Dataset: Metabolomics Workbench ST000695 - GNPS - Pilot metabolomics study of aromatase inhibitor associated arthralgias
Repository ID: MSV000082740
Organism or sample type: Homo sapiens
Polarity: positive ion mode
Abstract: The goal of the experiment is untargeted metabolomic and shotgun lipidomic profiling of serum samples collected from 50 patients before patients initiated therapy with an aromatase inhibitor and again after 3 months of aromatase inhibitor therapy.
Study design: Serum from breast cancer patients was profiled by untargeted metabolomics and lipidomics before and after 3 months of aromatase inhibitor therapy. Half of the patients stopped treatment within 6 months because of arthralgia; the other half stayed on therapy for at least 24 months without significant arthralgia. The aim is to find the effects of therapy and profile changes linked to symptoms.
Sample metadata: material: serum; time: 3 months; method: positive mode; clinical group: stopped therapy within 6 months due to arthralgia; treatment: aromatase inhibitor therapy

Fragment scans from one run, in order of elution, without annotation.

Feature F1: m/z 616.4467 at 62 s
616.4498 100
607.9288 11
599.4789 1
599.4368 6
557.1704 4
500.2396 1
459.2695 6
407.3029 1
381.2336 1
265.1727 1
203.1665 1
177.1145 2
159.1323 2
147.0962 1
145.1261 2
133.0890 3
89.0609 3
59.0532 1

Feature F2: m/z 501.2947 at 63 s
501.2936 100
286.2206 1
59.0723 2
59.0630 12

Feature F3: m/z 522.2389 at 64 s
522.2357 21
513.3710 7
505.2162 19
449.1496 100
393.0870 38
337.0257 11
260.9944 7
105.0701 2

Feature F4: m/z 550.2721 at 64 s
550.2751 100
541.8804 12
533.3933 7
533.2059 14
515.3701 7
505.2318 26
494.2065 24
477.2097 9
477.1527 13
449.1525 23
393.0988 8
385.1624 16
265.1089 7
159.1375 2
145.1193 4
59.0655 3
59.0492 2

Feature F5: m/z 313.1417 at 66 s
313.1377 53
295.2362 5
239.0675 10
205.0888 36
149.0217 100
118.0849 10
91.0546 89
65.0414 4

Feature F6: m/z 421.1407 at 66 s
421.1445 100
361.1382 2
359.1870 10
314.0112 5
294.2597 9
240.9869 6
129.0115 1

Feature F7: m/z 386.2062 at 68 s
386.2062 45
369.1835 33
351.2213 10
323.2169 11
313.1201 100
281.1787 16
219.1372 21
215.1429 37
201.1269 25
183.1171 9
173.1339 25
173.0974 11
171.1221 6
165.0878 7
159.0801 13
145.1024 8
133.0640 8
57.0722 7

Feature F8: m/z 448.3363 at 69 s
448.3430 100
439.8186 71
431.2168 26
385.3233 12
343.7543 11
182.1870 4

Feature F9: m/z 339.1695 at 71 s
321.2262 12
283.1104 100
274.9732 4
256.9635 17
227.0466 60
219.0517 10
219.0108 7
177.0070 15
158.9974 17
129.0701 18
128.0580 10
98.9772 18
59.0617 17

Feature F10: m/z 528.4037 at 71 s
528.4105 100
519.8950 2
511.3848 53
493.3932 7
475.3819 7
371.2297 7
229.2160 1
133.0830 7
89.0696 2
89.0620 6

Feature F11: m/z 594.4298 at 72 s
594.4319 100
585.9329 5
577.2885 16
532.2701 5
299.2512 12
279.1602 7
205.1426 3
177.1084 1
159.1374 6
149.0227 7
119.0872 2
115.1120 1
101.0623 1
89.0603 6
59.0530 2
57.0751 1

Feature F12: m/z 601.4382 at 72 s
601.4455 100
592.9166 18
584.4570 2
319.2436 2
233.1763 5
217.1841 4
191.1276 1
173.1545 1
145.1234 2
89.0650 4
59.0511 2

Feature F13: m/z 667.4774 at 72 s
667.4772 100
665.3435 3
658.9591 3
570.4523 10
473.2627 13
307.2037 7
133.0797 4

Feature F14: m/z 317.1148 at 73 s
317.1173 100
300.2719 3
300.2589 19
300.2026 2
282.2513 34
274.9729 4
264.2385 11
256.9599 6
196.9166 4
136.9355 4
109.0957 2
81.0746 4

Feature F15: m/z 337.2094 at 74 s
279.1069 8
279.0891 4
277.0175 6
216.9488 5
133.0641 7
98.9760 2
59.0897 3
59.0626 100

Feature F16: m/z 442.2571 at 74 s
442.2595 23
425.3168 2
397.1996 100
378.3491 3
291.1305 3
263.1271 37
207.1136 3
207.1005 4
199.1076 3
135.0786 4
119.0871 10
117.0904 3

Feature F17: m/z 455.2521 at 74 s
455.2538 100
446.8286 9
59.0629 90

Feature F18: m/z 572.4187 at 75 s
572.4261 100
563.8923 10
555.4110 18
519.3914 9
512.1829 2
383.2361 1
274.2666 5
270.7047 3
217.1869 4
191.1260 2
161.1169 3
159.1382 5
147.0992 1
133.0795 6
103.0761 1
89.0579 2
59.0623 1
59.0515 1

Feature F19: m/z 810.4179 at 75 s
810.4095 9
793.5320 5
616.1840 7
414.2238 3
397.2012 100
263.1284 8
119.0887 2

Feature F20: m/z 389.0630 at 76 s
371.0586 21
329.0096 3
195.0349 100
134.9731 3
116.9679 22

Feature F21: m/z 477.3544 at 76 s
468.8596 100
468.8392 44
459.3715 88
420.0924 21
59.0629 16

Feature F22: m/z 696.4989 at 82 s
696.4978 100
679.2280 45
679.2035 11
623.1603 12
623.1373 7
594.2599 14
558.2992 10
502.2984 10
253.0913 20
177.1163 4

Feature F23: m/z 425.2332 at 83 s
408.3170 25
389.0714 25
291.1553 100
233.1175 9
141.0909 32
135.0804 18
133.0660 93
111.1238 3
85.0299 23

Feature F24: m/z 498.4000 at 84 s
498.3975 100
481.3826 12
481.3653 12
391.0030 3
390.9807 3
372.9763 9
344.9307 4
327.2018 34
177.1142 3
133.0877 17
104.1046 1
89.0606 10

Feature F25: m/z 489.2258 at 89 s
489.2253 100
472.2844 4
472.2633 2
440.3409 2
431.1801 2
416.2197 4
392.3494 2
384.1867 4
369.1879 4
310.1737 2
250.1154 2
249.1102 7
134.0656 3
133.0657 6
120.0878 2
119.0884 2
105.0677 2
59.0630 32

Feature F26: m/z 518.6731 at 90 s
516.6814 2
502.3301 2
473.2017 4
459.2462 100
455.1828 6
313.2726 44
257.2437 3
184.0723 4
146.9814 23
86.0977 4

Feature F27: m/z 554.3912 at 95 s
554.3877 23
537.4155 10
519.4002 4
501.4009 4
496.3386 100
478.3386 2
478.3209 5
371.1012 3
195.0348 4
184.0734 44

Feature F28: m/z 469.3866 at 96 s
469.3867 100
451.3633 5
433.3659 98
415.3609 50
405.3782 2
397.3358 4
367.3560 19
349.3524 8
349.1680 24
307.2684 6
293.2878 6
291.2278 10
231.2121 3
177.1669 7
95.0874 7
85.0310 7

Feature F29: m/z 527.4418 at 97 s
527.4351 100
333.3294 4
113.0974 2
104.1072 4
59.0636 19

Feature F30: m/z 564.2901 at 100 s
564.2833 47
560.5904 3
547.3303 2
547.2694 100
534.2918 2
515.3146 15
496.3361 2
477.1906 2
413.2098 7
413.1826 8
279.1239 9
277.2212 3
195.0510 2
195.0362 3
133.0722 4
133.0650 3
119.0844 31

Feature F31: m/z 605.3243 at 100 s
605.3190 43
550.1107 2
547.3574 100
546.3521 15
529.3465 4
411.0482 3
184.0734 10
104.1072 2
59.0636 6

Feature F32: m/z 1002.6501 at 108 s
1002.6510 100
991.7022 11
991.6364 4
534.3015 17
534.2755 3
534.2559 3
522.3446 3
519.3106 5
518.3225 16
496.3341 9

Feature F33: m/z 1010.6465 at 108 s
1010.6500 100
811.4681 5
762.9803 3
544.3430 5
535.2938 2
534.3098 3
519.3170 9
518.3200 22
518.2787 4
497.3483 7
485.2517 1
459.2524 3
104.1061 4

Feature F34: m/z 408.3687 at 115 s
408.3696 100
391.3604 1
391.2976 3
363.3384 1
363.3120 10
299.0843 2
283.0520 1
279.1563 2
239.1540 2
224.0611 1
223.0630 1
195.1239 19
195.0357 3
151.0354 2
149.0249 8
133.0886 4
89.0626 3
59.0624 1

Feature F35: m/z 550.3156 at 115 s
533.3336 3
533.2821 100
515.3969 12
515.3499 3
491.2392 8
413.1952 8
309.1477 3
309.1272 14
291.1323 3
286.1068 3
279.1115 5
237.1622 20
235.1475 7
184.0734 50
135.0857 9
133.0668 10
119.0861 35
59.0630 21

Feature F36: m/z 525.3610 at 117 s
525.3621 100
507.4261 1
507.3598 9
465.2159 3
437.2425 2
235.1532 1
187.0790 2
186.0792 5
185.0781 3
185.0697 1
184.0742 11
105.1072 2
104.1065 3
86.0981 1
59.0705 1
59.0622 2

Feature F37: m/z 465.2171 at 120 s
465.2238 11
331.1448 50
313.1436 8
313.1280 3
299.1164 8
281.1081 9
237.1626 21
235.1486 100
225.0695 7
223.1520 10
222.1455 5
220.1230 28
205.0986 3
197.0734 13
195.0385 3
167.0618 5
165.0434 4
119.0854 8

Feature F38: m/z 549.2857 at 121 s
549.2841 100
532.2759 13
531.3712 1
508.1498 1
490.2557 1
490.2338 1
489.2362 1
437.1895 1
435.1720 5
408.3065 1
263.1182 1
195.0390 2
185.0798 1
184.0749 4
120.0898 1
119.0875 4
104.1069 2
59.0630 12

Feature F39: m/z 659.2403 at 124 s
659.2358 22
657.4024 9
642.5104 4
642.4822 17
641.4916 9
631.3336 4
460.2811 77
459.2787 100
415.2606 12
283.1714 5
221.1424 14
195.0353 49
178.1130 7
177.1112 32
134.0915 7
133.0860 40
116.9684 4
89.0612 22

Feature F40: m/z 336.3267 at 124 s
336.3238 100
319.3188 8
319.3020 10
319.2863 70
318.2705 8
301.2878 33
256.9684 5
203.1803 6
195.0368 8
169.1571 6
161.1367 4
151.0961 69
135.1152 8
133.0903 8
121.1037 6
119.0827 11
89.0607 33
81.0730 8

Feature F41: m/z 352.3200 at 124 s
352.3239 100
335.2990 54
335.2005 5
317.2931 13
307.2911 5
293.0031 2
251.1982 3
250.9960 16
210.1790 3
193.1629 3
107.0842 4
95.0832 2
93.0710 3
87.0488 3
81.0687 6
72.0810 2
67.0560 2
55.0590 1

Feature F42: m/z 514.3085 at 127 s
514.3123 100
497.4146 14
461.4191 3
461.3933 14
433.4047 17
415.2690 10
415.2088 42
187.0797 10
185.0836 7
119.0887 12
100.1099 16

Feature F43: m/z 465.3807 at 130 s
448.2383 100
409.1373 21
409.1160 17
392.1743 29
331.1363 31
313.1220 9
283.1730 58
259.0135 83
235.1485 15
225.0622 10
220.1278 7
213.0516 79
195.0371 22
177.1138 18
147.0200 8
133.0860 11
113.0051 12
89.0645 13

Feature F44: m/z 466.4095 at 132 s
466.4086 100
449.3675 8
449.3504 5
449.1990 2
431.3541 15
421.3408 4
413.3588 2
413.3353 1
403.3573 5
403.3403 2
395.3348 5
299.2415 2
279.2283 4
255.2220 2
239.1723 1
239.1474 17
133.0872 6
67.0585 1

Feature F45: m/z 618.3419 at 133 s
618.3382 100
533.3530 2
531.2731 18
531.2455 2
512.2003 2
397.1957 10
307.1110 1
263.1219 3
119.0869 7
88.0756 8

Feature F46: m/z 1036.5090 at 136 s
1036.5046 26
548.2986 39
531.2718 100
411.1802 3
397.2015 5
119.0858 4

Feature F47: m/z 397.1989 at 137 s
397.1994 100
380.3304 10
380.2131 16
356.2062 13
356.1793 9
333.1914 14
315.1618 17
314.2191 10
314.2065 12
296.2001 33
295.1931 14
263.1221 12
207.1005 7
172.9867 6
150.0273 15
149.0217 13
133.0622 6
119.0859 74

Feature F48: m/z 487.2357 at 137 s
487.2368 100
427.0111 3
324.9036 1
281.0679 20
235.1070 25
232.9834 1
217.0997 15
151.0519 3
149.0389 1
135.1204 1
133.0367 2
69.0709 1

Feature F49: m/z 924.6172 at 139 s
548.3058 5
531.2706 5
394.3523 100
377.3259 58
195.1230 26

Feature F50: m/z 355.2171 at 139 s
355.2144 16
331.2066 3
313.2046 47
295.6786 3
295.1941 100
294.2538 2

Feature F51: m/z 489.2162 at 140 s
489.2191 74
433.1549 34
377.0914 100
321.0257 34
232.9839 6
175.0162 2
147.0202 13
117.0090 4

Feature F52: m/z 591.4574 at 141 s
591.4549 100
574.4529 2
574.4338 2
573.4617 2
573.4428 5
556.4352 4
531.3351 5
531.1683 1
355.2891 2
355.2720 2
339.2517 11
311.2348 2
311.2049 2
289.1485 2
195.0319 3
60.0615 2
59.0634 25

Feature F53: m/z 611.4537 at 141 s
611.4518 23
594.4780 14
593.4686 4
576.4682 19
569.4352 15
558.4596 8
551.4351 94
491.2245 5
404.3519 6
390.3537 6
355.2201 14
354.2355 6
331.2164 5
313.2058 44
295.1938 100
279.2292 6
278.2190 5
277.2136 5

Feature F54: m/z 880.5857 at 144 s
880.5898 22
548.2988 50
531.2735 100
524.3565 3
411.1802 3
397.1997 10
350.3245 15
333.2983 7
307.1186 4
263.1238 2
151.0963 5
119.0862 5

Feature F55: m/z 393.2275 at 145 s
376.2838 20
311.2543 28
195.0354 22
167.0379 7
149.0243 100
59.0619 4

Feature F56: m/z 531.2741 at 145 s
531.2723 100
411.1804 9
397.2065 11
307.1109 2
263.1252 6
247.1256 2
235.1514 2
171.1210 1
151.0756 1
135.0845 2
133.0644 10
119.0855 44
117.0712 1

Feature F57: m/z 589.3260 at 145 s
589.3245 100
587.4313 1
587.3946 1
531.2698 1
59.0634 11

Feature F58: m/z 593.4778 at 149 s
593.4830 100
576.4712 29
576.4439 8
575.4612 12
563.3192 3
558.4612 35
558.4239 5
557.4584 4
540.4541 7
525.3838 4
426.3506 8
403.3606 3
389.3407 3
279.2484 2
217.0337 2
195.0364 3
118.0733 2
59.0642 4

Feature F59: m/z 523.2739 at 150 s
523.2705 100
505.4219 2
505.3535 3
421.2333 5
403.2105 15
385.3012 6
321.2018 3
235.1453 3
195.0351 4
184.0739 11
104.1062 4
59.0733 2
59.0632 13

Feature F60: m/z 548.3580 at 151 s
548.3560 75
531.2732 100
489.2844 23
488.2832 7
411.1791 7
397.2010 10
307.1209 4
263.1275 8
235.1458 3
133.0641 7
119.0855 29

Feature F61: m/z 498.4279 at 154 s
498.4259 100
496.8333 2
481.3990 16
480.3315 1
463.3680 1
390.9862 1
372.9699 5
285.1813 20
284.1786 23
283.1759 12
195.1215 1
178.1127 2
177.1116 2
135.0916 2
134.0894 3
133.0858 8
90.0651 2
89.0615 6

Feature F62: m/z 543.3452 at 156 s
543.3449 100
541.6591 3
526.4430 3
513.8054 6
508.4336 2
506.3573 12
483.2101 3
459.2115 4
447.2407 4
395.1723 1
341.3041 5
329.2070 1
247.1651 1
240.1000 1
195.0311 2
124.9972 2
104.1072 6
86.0989 1

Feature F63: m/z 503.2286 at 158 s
503.2316 88
446.0477 3
433.1688 19
433.1480 11
377.0921 100
321.2117 8
321.0503 7
321.0272 45
231.0855 6
175.0099 8
147.0184 7

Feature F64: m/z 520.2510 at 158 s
503.4099 4
503.2323 93
447.1635 3
433.1526 35
377.0906 100
321.0288 30
241.0638 3
184.0739 3
147.0206 9

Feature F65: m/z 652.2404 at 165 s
635.3226 14
635.2928 100
635.2690 11
592.4712 8
339.2271 4
321.2173 4
184.0768 4

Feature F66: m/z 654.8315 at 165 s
638.3105 16
637.3033 100
582.2477 5
581.2422 74
525.1799 21
469.1169 4
393.0874 7
337.0243 7

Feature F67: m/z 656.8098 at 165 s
656.8097 4
654.3270 2
639.3112 100
638.3072 3
637.3043 17
583.2482 41
582.2452 9
581.2428 8
527.1841 9
526.1815 4
525.1809 2
394.0879 2
337.0247 2

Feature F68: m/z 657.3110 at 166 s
654.3412 3
640.3129 100
639.3127 11
638.3088 10
637.3049 19
584.2490 29
583.2483 11
582.2484 5
581.2424 7
528.1874 5
527.1824 2

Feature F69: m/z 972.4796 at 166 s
972.4795 19
654.3317 24
637.3054 100
581.2437 15

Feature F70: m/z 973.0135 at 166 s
655.3333 9
654.3318 21
638.3093 37
637.3054 100
582.2462 5
581.2427 17
525.1758 2

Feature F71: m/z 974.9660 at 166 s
974.9581 60
966.4252 4
659.2866 52
657.3383 2
656.3497 6
656.3279 3
655.3328 8
654.3337 19
641.3202 5
640.3119 14
639.3250 13
639.2977 15
638.3043 27
637.3032 100
582.2401 4
582.2210 3
581.2396 24
526.1818 4

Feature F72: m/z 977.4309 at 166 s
977.4374 100
660.2900 14
659.3091 14
659.2770 96
640.3328 18
639.3297 7
638.2985 35
637.2991 13
582.2392 4
581.2333 6

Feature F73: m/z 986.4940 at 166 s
986.4864 26
926.1707 3
682.3612 73
677.2690 8
676.2585 9
675.2724 10
661.2992 2
660.3232 5
660.2849 6
659.2744 7
654.3383 18
639.3049 3
638.3162 3
638.3033 2
637.3065 100
581.2362 11

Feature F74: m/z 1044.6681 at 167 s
1044.6591 28
1014.4637 3
975.9193 4
974.9318 9
974.4241 5
659.2870 3
654.3287 2
637.3051 11
581.2332 7
408.3672 100
391.3413 43
391.3132 4
195.1236 15
